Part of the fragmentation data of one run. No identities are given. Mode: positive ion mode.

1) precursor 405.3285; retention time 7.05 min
**ABUNDANT (over 20%)** 113.9618 146.0318 156.1343 170.1151 225.1084 258.9473 262.1375 270.3145 279.1423 279.2388 290.9636 293.0383 297.2441 315.1858 321.2392 323.2190 325.1577 329.2693 331.8386 332.2194 335.7695 341.2036 342.2081 346.2146 349.2767 365.8734 373.7195 403.1259

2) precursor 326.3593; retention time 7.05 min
**ABUNDANT (over 20%)** 294.2769
**LESS ABUNDANT (5 to 20%)** 107.9680 119.0814 135.0779 161.0974 170.1566 177.0826 184.1640 190.1613 195.1310 204.1266 212.1984 214.2503 232.9882 235.1350 244.9157 247.1259 257.1513 259.1202 267.2342 275.1364 286.3107 290.1562 294.0852 294.2388 295.2780 296.2874 304.2786

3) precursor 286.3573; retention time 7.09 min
**ABUNDANT (over 20%)** 284.3292
**LESS ABUNDANT (5 to 20%)** 107.0845 113.1387 126.0904 134.0963 135.1173 145.0806 148.1219 155.1036 171.0480 175.1435 177.8963 182.1557 199.1042 201.9226 204.8833 205.1854 211.2018 218.1921 220.9315 229.0971 229.9596 230.0949 257.0988 268.2987 274.1431 283.2101 284.1086

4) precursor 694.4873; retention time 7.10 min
**ABUNDANT (over 20%)** 482.2142 483.2154 547.2686 579.2913 580.2908 692.3774
**LESS ABUNDANT (5 to 20%)** 194.0894 196.0966 210.1242 278.9057 348.2740 349.1711 357.2327 367.1530 369.2403 424.9014 442.2220 500.2217 535.3461 546.2546 548.2870 562.0070 573.2489 595.2982 595.3757 605.2743 648.9253 691.8002

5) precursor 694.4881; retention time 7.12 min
**ABUNDANT (over 20%)** 349.1739 359.2165 369.2393 482.2125 483.2158 573.2496 579.2988 580.2973 595.2948 692.3759
**LESS ABUNDANT (5 to 20%)** 216.9179 282.7279 299.1957 307.1385 345.1698 355.2807 360.2154 486.2385 546.2581 547.2709 548.2720 577.2830 578.3009 582.2972 592.7220 594.3027 605.3322 616.3625

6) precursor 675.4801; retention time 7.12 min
**ABUNDANT (over 20%)** 349.1762 350.1799
**LESS ABUNDANT (5 to 20%)** 155.0019 215.1072 228.0921 272.2382 323.2612 326.1555 332.0917 332.2078 333.1952 334.0168 348.2905 351.1755 351.2017 355.2716 359.2169 363.1576 422.8793 428.8060 462.3180 468.2017 489.2231 518.0165 550.9685 588.7986 627.2416 649.8888

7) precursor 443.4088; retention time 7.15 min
**ABUNDANT (over 20%)** 96.0558 105.0712 130.0135 158.0946 182.1499 217.0729 226.9448 250.1693 286.8993 345.2418 346.2354 349.2009 354.2325 363.2568 365.0957 366.1918 397.9147 402.2900 404.2085 407.3318 407.7375 425.6950 427.4750 441.1905

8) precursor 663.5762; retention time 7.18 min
**ABUNDANT (over 20%)** 345.2359
**LESS ABUNDANT (5 to 20%)** 120.0712 142.9403 158.9643 268.3244 283.1762 297.0818 317.2094 325.1028 327.2163 337.0972 341.2172 343.2226 346.2401 366.1577 368.0072 411.7303 433.0653 466.7272 495.2609 534.8941 537.6595 567.3506 569.2533 634.9057 639.1154 642.5012 650.4056

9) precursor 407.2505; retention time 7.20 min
**ABUNDANT (over 20%)** 189.0495 241.1169 405.2580
**LESS ABUNDANT (5 to 20%)** 147.1208 149.1387 151.0920 183.1403 219.1431 242.1194 245.0587 259.1296 270.0983 335.1895 343.1877 359.2180 367.7560 389.1935 390.2153
**LOW ABUNDANCE (up to 5%)** 64.9771 139.1023 159.0776 187.1049 199.2308 234.9028 235.0981 243.9414 322.2353 363.3076

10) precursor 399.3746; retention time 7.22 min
**ABUNDANT (over 20%)** 109.0998 144.0966 146.0650 159.1124 179.0390 197.1122 208.0748 209.1297 217.1640 219.1351 251.1936 301.2197 311.2294 319.1657 319.1977 319.2404 321.2379 322.2704 323.1463 326.9896 328.1099 357.1361 367.8889 380.7229 397.2404 397.2835 397.3313 397.7681

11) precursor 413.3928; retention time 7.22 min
**ABUNDANT (over 20%)** 113.8722 163.1013 177.8987 179.9407 185.0113 188.0995 213.7982 239.0909 244.2581 259.1066 267.2008 301.2197 315.1568 335.1924 343.2129 345.2328 366.7903 368.2631 369.1689 373.2260 374.8350 376.2351 381.3212 382.7138 394.2154 395.3108 411.1410 411.2529

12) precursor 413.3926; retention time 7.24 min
**ABUNDANT (over 20%)** 119.0808 166.0862 167.0501 207.1138 216.1237 258.2772 262.1201 291.1592 297.1741 301.1641 311.2571 317.1991 343.0134 345.2403 362.0783 371.1655 371.8771 372.1591 380.2565 383.2211 387.1642 388.1919 393.1566 397.3430 406.7172 411.2429 411.2754 413.3915

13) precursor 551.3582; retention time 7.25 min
**ABUNDANT (over 20%)** 177.1321 220.9313 223.1349 262.7489 308.1712 316.1819 372.2457 383.2042 404.7968 448.1885 461.2296 461.2615 463.2062 473.0604 473.2379 475.2404 478.8224 479.2754 480.2502 485.2372 493.2186 505.2184 517.2319 522.2823 523.2303 533.2456 534.2538 548.3401

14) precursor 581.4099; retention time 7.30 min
**ABUNDANT (over 20%)** 158.9671 180.0798 259.1166 284.3300 305.2437 347.2814 380.1722 392.1913 392.7631 394.2200 405.1624 408.2263 421.2725 429.2845 458.8796 468.7814 484.2570 493.2421 494.2630 507.1300 513.8666 524.2597 537.2452 543.1943 551.2818 551.3145 553.2772 579.2799

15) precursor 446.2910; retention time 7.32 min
**ABUNDANT (over 20%)** 119.0874 125.0841 147.9956 171.1113 209.0519 249.1409 251.9448 265.8943 274.8911 287.1656 311.2549 319.2366 335.2249 345.2370 346.2375 346.3058 365.1489 376.9532 382.8382 398.9079 402.1144 407.2136 427.3269 443.2344 443.3341 444.3303 444.7485

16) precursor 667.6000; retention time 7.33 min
**ABUNDANT (over 20%)** 345.2364 346.2397
**LESS ABUNDANT (5 to 20%)** 107.0822 124.1509 166.1273 182.0989 203.1572 234.1249 265.1386 296.2006 347.2449 349.1785 357.0664 359.2410 367.4116 390.2299 423.1118 433.1355 448.2013 456.7066 519.2665 535.9944 632.6906 647.3712 660.3257 663.4544 664.4650 665.3623

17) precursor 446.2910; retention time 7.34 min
**ABUNDANT (over 20%)** 106.0692 140.0636 187.1427 189.1381 212.9462 219.0597 229.0997 243.0524 262.1524 285.2362 323.2426 340.1314 345.2384 364.1986 365.7957 371.1598 375.1468 376.3235 384.1555 395.2273 423.1936 425.2680 443.2562 443.3317 444.3347
**LESS ABUNDANT (5 to 20%)** 328.6831 374.0374 378.2140

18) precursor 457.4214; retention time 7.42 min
**ABUNDANT (over 20%)** 159.0092 163.0706 165.1000 195.1217 251.1522 260.2062 262.1426 302.2149 309.8505 319.3039 360.8786 361.2303 363.1660 389.2669 408.1865 413.2537 416.2654 423.2847 425.2225 434.2086 441.3464 455.3037 457.4151

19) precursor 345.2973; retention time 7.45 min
**ABUNDANT (over 20%)** 151.0011 183.0833 343.2216
**LESS ABUNDANT (5 to 20%)** 107.0802 109.0641 133.0930 143.0831 179.9833 185.9980 203.9126 220.0744 239.0384 246.1623 269.1922 300.2014 312.0725 327.2184 328.9900 343.1766

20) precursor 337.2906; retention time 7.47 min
**ABUNDANT (over 20%)** 222.1562 263.1590
**LESS ABUNDANT (5 to 20%)** 121.0595 237.1443 251.1586 264.1623 319.2250
**LOW ABUNDANCE (up to 5%)** 119.0811 123.0372 135.1193 149.0935 155.1011 158.9937 165.0878 179.0996 193.1172 219.0195 219.1840 235.1672 239.1673 262.1558 265.1595 275.1944 281.2140 293.2086 296.2535 303.2318 335.1569

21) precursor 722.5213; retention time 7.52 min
**ABUNDANT (over 20%)** 361.2358 405.2569 406.2604 510.2429 511.2411 512.2493 605.3235 623.3333 625.3272
**LESS ABUNDANT (5 to 20%)** 110.0247 140.0682 177.0949 181.1301 228.1035 235.1247 259.1218 367.2222 380.8621 385.1546 385.2444 405.3214 435.1216 442.3547 467.7075 493.7667 578.3444 679.6077 717.4209

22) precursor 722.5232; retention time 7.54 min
**ABUNDANT (over 20%)** 226.9570 259.1289 272.0638 337.2304 361.2279 385.2347 386.2355 405.2596 406.2616 472.9006 510.2453 514.6509 605.3214 623.3177 624.3353 644.2629 685.4161 686.4383 719.4339
**LESS ABUNDANT (5 to 20%)** 161.1297 273.1877 306.1761 318.1885 359.9458 371.1715 387.1380 418.2948 659.2881

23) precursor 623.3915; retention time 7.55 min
**ABUNDANT (over 20%)** 166.0838 226.9509 260.0557 277.0271 337.2388 341.1914 349.1824 454.1837 455.2533 462.2018 463.2416 478.2089 486.8656 487.2082 522.2104 531.2386 533.2611 535.2807 545.7570 549.2466 551.2657 552.2571 553.2734 564.2826 576.2361 620.4161 621.4376 623.3884

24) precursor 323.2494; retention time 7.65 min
**ABUNDANT (over 20%)** 93.0639 95.0831 105.0711 119.0790 131.0895 133.0979 145.0951 149.1289 150.1320 155.1025 160.1091 162.1448 163.1525 177.1247 194.0149 207.2118 214.9701 219.1693 229.1953 240.0771 269.9870 275.1994 276.1980 282.2698 283.1229 295.1814 321.2331 321.2784

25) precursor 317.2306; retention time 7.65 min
**ABUNDANT (over 20%)** 97.9674 118.9835 123.1133 132.9900 140.9582 143.0001 145.0280 145.9354 149.0998 155.1037 159.0901 168.0367 173.0191 185.0550 217.0529 224.1684 227.0994 233.1337 237.2728 241.0836 241.1083 255.0891 258.1692 279.2287 287.8853 291.1737 314.2041 315.2195

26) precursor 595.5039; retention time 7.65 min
**ABUNDANT (over 20%)** 317.1772 335.1896
**LESS ABUNDANT (5 to 20%)** 203.0301 241.9589 257.1117 257.1915 261.9180 264.8995 283.1165 292.1935 298.1640 317.6857 318.1802 321.1689 324.1925 327.1198 336.1851 358.2267 515.2527
**LOW ABUNDANCE (up to 5%)** 115.9741 135.1124 306.1419 316.8521 323.1938 344.2356 535.2439 567.2711 593.8035

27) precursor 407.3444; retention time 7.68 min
**ABUNDANT (over 20%)** 114.8577 117.9153 191.1444 221.7666 234.1098 238.0486 251.1557 260.0782 266.1476 268.1320 269.7412 279.1579 317.1814 323.1949 329.2103 337.2762 340.8643 341.1656 347.2474 349.1798 352.1978 359.2589 361.2384 363.1702 367.7055 370.1101 402.6655 405.2606

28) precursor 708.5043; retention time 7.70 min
**ABUNDANT (over 20%)** 237.1064 242.1141 243.1204 246.7493 264.1041 269.1657 311.2217 343.2269 371.1556 385.1580 386.1618 397.1840 398.1882 436.2597 442.6894 456.2385 469.1719 495.1827 496.2288 500.2180 550.8873 563.3648 574.2463 593.3071 595.3640 598.1937 648.4624 706.3851

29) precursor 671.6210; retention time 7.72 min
**ABUNDANT (over 20%)** 344.2343 345.2426 361.2386 375.2397 489.3062 501.2835 509.4488 577.2354 611.3665 637.3757 668.4958 668.9945 669.4345 669.4936 669.7963 670.0005

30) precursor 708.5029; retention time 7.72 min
**ABUNDANT (over 20%)** 143.0832 222.1521 236.0997 250.0341 334.1547 371.0912 372.2154 385.1585 456.2775 468.2077 494.2610 496.2284 497.2376 504.1083 539.3270 546.3339 547.2741 566.2628 591.2983 592.3068 593.3131 609.3085 610.8941 660.3825 665.9129 705.4004 706.3949 706.4450

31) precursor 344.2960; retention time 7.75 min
**ABUNDANT (over 20%)** 67.9282 101.9449 120.0691 137.1255 151.1407 182.9892 190.1140 199.1236 217.2227 219.1778 239.2109 251.1211 257.1464 263.2126 266.7553 267.1683 272.2150 286.2189 291.1911 303.0602 308.9442 310.2119 313.2200 321.1744 324.2959 326.1839 331.6707 342.1444

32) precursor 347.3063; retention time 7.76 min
**ABUNDANT (over 20%)** 217.2197 226.0464 230.2009 231.0896 235.1351 247.2566 248.1462 251.0959 263.2625 267.1544 306.2842 333.2857 336.7028 344.2313 344.7445 345.2414
**LESS ABUNDANT (5 to 20%)** 138.1272 163.1039 189.1164 214.1418 256.7731 281.2838 284.7157 285.1615 293.1430 335.2508 345.1477 345.7433

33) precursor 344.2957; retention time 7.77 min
**ABUNDANT (over 20%)** 97.0258 107.0843 121.1182 128.9762 158.9869 159.0145 160.1157 170.9541 210.0316 242.1908 245.1267 247.9644 251.1243 261.2190 263.2011 263.7083 279.1015 279.1281 293.6851 306.8976 308.7064 320.2334 327.8900 333.6928 335.2325 342.2806 342.3285 342.3653

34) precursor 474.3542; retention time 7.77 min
**ABUNDANT (over 20%)** 273.1714 471.3621
**LESS ABUNDANT (5 to 20%)** 91.0547 162.9870 176.1139 184.0704 191.1060 226.9540 272.1690 324.1131 337.2545 344.2424 360.8943 377.7345 390.2809 421.2555 427.3931 437.2006 441.2635 446.0847 455.8524 457.3112 472.3732 472.4837 472.7623

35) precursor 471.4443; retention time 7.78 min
**ABUNDANT (over 20%)** 135.0451 136.0554 177.1217 189.1246 203.1744 221.1506 223.9684 247.0970 267.0967 303.2266 311.2853 325.1423 344.2315 353.2146 389.2646 390.2814 396.2096 397.1134 422.8502 424.3454 433.0530 433.4341 438.2917 439.3465 441.3936 450.6912 453.3233 469.7249

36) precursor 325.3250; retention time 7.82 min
**ABUNDANT (over 20%)** 261.2122 285.1790 286.3043 323.1938
**LESS ABUNDANT (5 to 20%)** 106.0692 125.1308 135.0542 148.0997 171.9338 177.1586 187.1451 189.0450 214.1415 220.1303 232.1464 235.2041 239.1891 241.1169 251.1113 265.1515 276.9937 279.9731 281.9130 292.1824 293.1631 294.2717 295.1532 316.7060

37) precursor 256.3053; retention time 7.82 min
**ABUNDANT (over 20%)** 147.0238 156.1461 161.1296 178.9912 195.9048 202.9813 207.1625 232.9356 248.2494

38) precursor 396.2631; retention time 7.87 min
**ABUNDANT (over 20%)** 105.0674 131.0804 140.1512 177.1326 191.1393 200.1927 220.1989 251.1815 263.0821 267.1594 275.1822 282.1796 284.0751 285.1711 300.2055 307.1648 314.1723 321.2427 333.3263 342.2002 353.7279 354.8443 371.1340 375.1748 378.7881 383.8914 394.2661 394.2920

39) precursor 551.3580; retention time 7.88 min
**ABUNDANT (over 20%)** 207.1746 213.1356 218.1157 224.1327 263.1757 276.2018 330.1145 330.9359 355.1368 371.6902 399.7999 435.2144 438.1299 445.1989 449.2027 460.2184 461.2358 463.2164 466.2381 475.8060 476.2533 481.8511 491.2374 495.2733 506.9330 518.2298 522.2702 533.2429

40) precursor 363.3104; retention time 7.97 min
**ABUNDANT (over 20%)** 234.1563 275.1598 344.2401
**LESS ABUNDANT (5 to 20%)** 135.0761 158.9637 221.1478 226.1064 233.1467 235.1586 245.1551 247.1653 251.1607 263.1604 266.1495 274.1596 276.1610 299.2300 305.2437 328.7089 344.7394 345.2354 346.2395 360.2410 361.1649 361.2344 361.3611
**LOW ABUNDANCE (up to 5%)** 281.0236 353.2373

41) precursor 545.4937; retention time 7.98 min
**ABUNDANT (over 20%)** 293.1779 311.1877 329.2012
**LESS ABUNDANT (5 to 20%)** 111.0755 122.0466 137.1139 159.0799 221.0442 294.1813 298.1327 301.1370 312.1911 317.9759 329.1096 355.2189 362.8634 369.2036 370.2445 377.2166 417.3717 426.3242 447.4481 494.8962 501.1101 515.2612 523.2025 542.8070 543.2789

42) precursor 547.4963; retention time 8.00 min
**ABUNDANT (over 20%)** 293.1758 294.1792 311.1874 545.3972
**LESS ABUNDANT (5 to 20%)** 167.1786 209.0898 217.1057 228.9617 235.1041 253.9618 295.1780 311.0508 311.1211 312.1889 329.1971 497.8012 506.0997 531.2646
**LOW ABUNDANCE (up to 5%)** 172.0752 257.0957 293.8220 299.2028 313.1932 337.2002 343.2392 413.1216 475.3459 544.6752

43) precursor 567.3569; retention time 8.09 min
**ABUNDANT (over 20%)** 226.9472 278.9092 362.9320 413.2349 430.9131 431.9302 435.2239 439.2263 448.2215 476.2159 477.2622 486.3810 492.2393 494.2284 496.6828 502.9613 523.2315 523.2657 524.2787 537.2485 538.2535 539.2466 539.2798 549.2448 552.8158 565.1730 565.2472 565.3622

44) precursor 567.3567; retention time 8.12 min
**ABUNDANT (over 20%)** 177.0348 220.9292 226.9517 265.7070 272.1697 274.0841 297.1547 311.1811 345.2189 398.2140 422.2472 451.2389 463.7621 477.2011 493.2592 497.1403 503.2386 506.3958 515.0183 523.2668 524.2878 525.2619 525.3090 531.2286 539.2642 540.2689 549.2568 550.2515

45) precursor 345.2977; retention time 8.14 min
**ABUNDANT (over 20%)** 192.1075 247.1284 262.2008 343.2292 343.7284
**LESS ABUNDANT (5 to 20%)** 178.0899 189.0887 191.0978 235.1264 276.1298 293.3404 299.1920

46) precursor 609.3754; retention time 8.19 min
**ABUNDANT (over 20%)** 475.2108 476.2228 477.2273 485.2305 487.2127 494.2719 503.2430 504.2416 515.2439 516.2444 517.2274 522.2535 531.2355 532.2413 549.2529 550.2540 551.2632 552.2660 559.2333 560.2358 577.2379 591.2585 592.2606
**LESS ABUNDANT (5 to 20%)** 486.2017 489.2262 519.2365 521.2431 578.2430

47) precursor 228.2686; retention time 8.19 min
**ABUNDANT (over 20%)** 115.1183 132.1445 142.9573 145.9257 152.1508 156.1714 163.9620 166.0226 182.9761 186.9504 199.0117 210.2183

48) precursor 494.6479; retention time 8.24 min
**ABUNDANT (over 20%)** 123.1177 182.1261 221.8737 226.9476 235.1803 244.1464 250.1446 267.1693 281.1606 288.9193 293.1093 293.2899 306.0617 317.0008 335.8418 337.1818 341.1809 344.7268 362.9221 392.3056 426.2274 439.2929 440.2696 445.2365 447.2168 474.1575 479.3709 488.2992

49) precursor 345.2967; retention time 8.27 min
**ABUNDANT (over 20%)** 109.0980 137.1327 141.1615 152.9418 162.9339 173.1343 188.9197 213.0775 235.1194 235.1407 239.0944 247.1193 263.2048 265.9047 270.9133 271.2180 273.1620 281.1774 283.1701 296.8937 297.2745 299.1935 310.7350 311.7217 322.0387 328.2403 333.1977 343.2221

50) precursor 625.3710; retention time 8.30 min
**ABUNDANT (over 20%)** 158.9577 274.2318 451.2065 452.2153 466.2351 491.2033 493.2543 494.2667 495.2636 503.2324 521.2528 523.2409 537.2466 538.2578 539.2603 540.2512 547.2314 548.2465 551.2578 554.2760 565.2395 566.2421 579.2600 581.2689 608.2482 610.2647 622.3556 623.2748

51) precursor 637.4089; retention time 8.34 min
**ABUNDANT (over 20%)** 362.9245 561.2454 562.2501
**LESS ABUNDANT (5 to 20%)** 71.0170 161.1322 208.1407 212.1019 226.9457 267.2394 271.1945 308.2238 325.2032 387.1811 430.9141 461.2993 473.2036 547.2600 563.2573 564.2420 582.3919 610.3626 620.8962 633.0363 634.2888 634.4263 634.4774 635.2959 635.4736

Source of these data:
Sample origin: Cyanobacteria
Acquired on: maXis
Preparation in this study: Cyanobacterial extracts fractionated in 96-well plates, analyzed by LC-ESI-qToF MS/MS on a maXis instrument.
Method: LC-ESI-qToF MS/MS, maXis
Data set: Cyanobacteria
Repository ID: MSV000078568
